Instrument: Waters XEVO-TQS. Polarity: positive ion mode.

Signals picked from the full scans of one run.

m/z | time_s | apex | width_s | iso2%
142.551 | 79 | 5.0e6 | 19 | -
186.651 | 79 | 4.9e6 | 16 | -
154.648 | 79 | 4.7e6 | 19 | -
368.746 | 79 | 4.6e6 | 19 | -
436.975 | 79 | 4.6e6 | 32 | -
228.254 | 82 | 5.5e6 | 28 | -
436.655 | 82 | 4.9e6 | 28 | -
154.968 | 82 | 4.8e6 | 22 | -
309.477 | 82 | 4.5e6 | 25 | -
253.152 | 82 | 4.4e6 | 19 | -
203.036 | 82 | 4.4e6 | 22 | -
154.840 | 82 | 4.3e6 | 25 | -
307.685 | 82 | 4.1e6 | 19 | -
159.129 | 85 | 5.7e6 | 51 | -
59.025 | 85 | 5.3e6 | 85 | -
326.822 | 85 | 5.2e6 | 32 | -
59.217 | 85 | 4.8e6 | 28 | -
326.886 | 89 | 5.6e6 | 28 | -
436.847 | 92 | 5.5e6 | 38 | -
436.911 | 92 | 5.3e6 | 38 | -
58.705 | 92 | 5.3e6 | 28 | -
368.297 | 92 | 4.6e6 | 19 | -
245.728 | 92 | 4.5e6 | 28 | -
225.822 | 95 | 5.7e6 | 22 | -
367.977 | 95 | 5.6e6 | 32 | -
156.697 | 95 | 5.6e6 | 60 | -
58.897 | 95 | 5.0e6 | 66 | -
368.233 | 95 | 5.0e6 | 28 | -
328.998 | 95 | 5.0e6 | 44 | -
165.849 | 95 | 4.8e6 | 32 | -
327.014 | 95 | 4.5e6 | 32 | -
404.652 | 95 | 4.3e6 | 22 | -
333.927 | 95 | 3.9e6 | 32 | -
156.569 | 98 | 5.9e6 | 22 | -
256.801 | 98 | 5.7e6 | 25 | -
333.863 | 98 | 5.6e6 | 28 | -
184.667 | 98 | 5.6e6 | 54 | -
346.024 | 98 | 5.4e6 | 38 | -
345.960 | 98 | 5.4e6 | 32 | -
329.062 | 98 | 5.4e6 | 51 | -
310.181 | 98 | 5.4e6 | 38 | -
305.252 | 98 | 5.3e6 | 25 | -
333.671 | 98 | 5.2e6 | 32 | -
165.977 | 98 | 5.0e6 | 41 | -
334.183 | 98 | 4.8e6 | 38 | -
346.088 | 98 | 4.8e6 | 25 | -
245.856 | 98 | 4.5e6 | 25 | -
436.527 | 98 | 4.1e6 | 38 | -
404.780 | 101 | 5.9e6 | 51 | -
304.612 | 101 | 5.9e6 | 25 | -
58.833 | 101 | 5.8e6 | 57 | -
245.792 | 101 | 5.6e6 | 32 | -
156.633 | 101 | 5.4e6 | 51 | -
404.908 | 101 | 5.3e6 | 16 | -
328.678 | 101 | 5.3e6 | 47 | -
245.600 | 101 | 5.1e6 | 28 | -
345.576 | 101 | 5.0e6 | 28 | -
437.167 | 101 | 4.7e6 | 28 | -
256.545 | 101 | 4.1e6 | 16 | -
345.640 | 101 | 4.0e6 | 19 | -
303.716 | 104 | 5.8e6 | 32 | -
333.735 | 104 | 5.5e6 | 28 | -
256.609 | 104 | 4.6e6 | 13 | -
141.463 | 104 | 4.3e6 | 60 | -
336.935 | 104 | 4.3e6 | 60 | -
278.882 | 108 | 5.6e6 | 16 | -
361.577 | 108 | 5.3e6 | 38 | -
163.993 | 114 | 5.7e6 | 139 | -
362.025 | 120 | 2.5e6 | 38 | -
178.394 | 123 | 3.0e6 | 35 | -
268.129 | 123 | 2.8e6 | 16 | -
136.919 | 127 | 3.3e6 | 22 | -
361.833 | 127 | 2.0e6 | 28 | -
136.407 | 130 | 3.4e6 | 22 | -
180.186 | 130 | 2.8e6 | 28 | -
137.047 | 130 | 2.7e6 | 13 | -
59.153 | 130 | 2.1e6 | 28 | -
163.417 | 130 | 2.1e6 | 28 | -
269.410 | 130 | 1.5e6 | 16 | -
361.897 | 133 | 2.0e6 | 16 | -
122.902 | 133 | 1.6e6 | 16 | -
179.930 | 136 | 2.8e6 | 32 | -
362.281 | 136 | 2.4e6 | 25 | -
336.935 | 136 | 1.9e6 | 19 | -
163.481 | 139 | 3.7e6 | 35 | -
279.138 | 139 | 2.3e6 | 22 | -
458.225 | 139 | 2.3e6 | 32 | -
163.609 | 142 | 5.4e6 | 152 | -
163.545 | 142 | 4.5e6 | 47 | -
333.671 | 142 | 3.1e6 | 19 | -
179.802 | 142 | 3.0e6 | 25 | -
162.329 | 142 | 2.9e6 | 35 | -
179.738 | 146 | 3.3e6 | 44 | -
179.418 | 146 | 3.0e6 | 38 | -
166.617 | 146 | 1.7e6 | 19 | -
184.859 | 155 | 3.2e6 | 38 | -
167.257 | 155 | 3.1e6 | 28 | -
183.259 | 161 | 3.3e6 | 25 | -
185.179 | 161 | 3.0e6 | 28 | -
125.206 | 161 | 2.7e6 | 60 | -
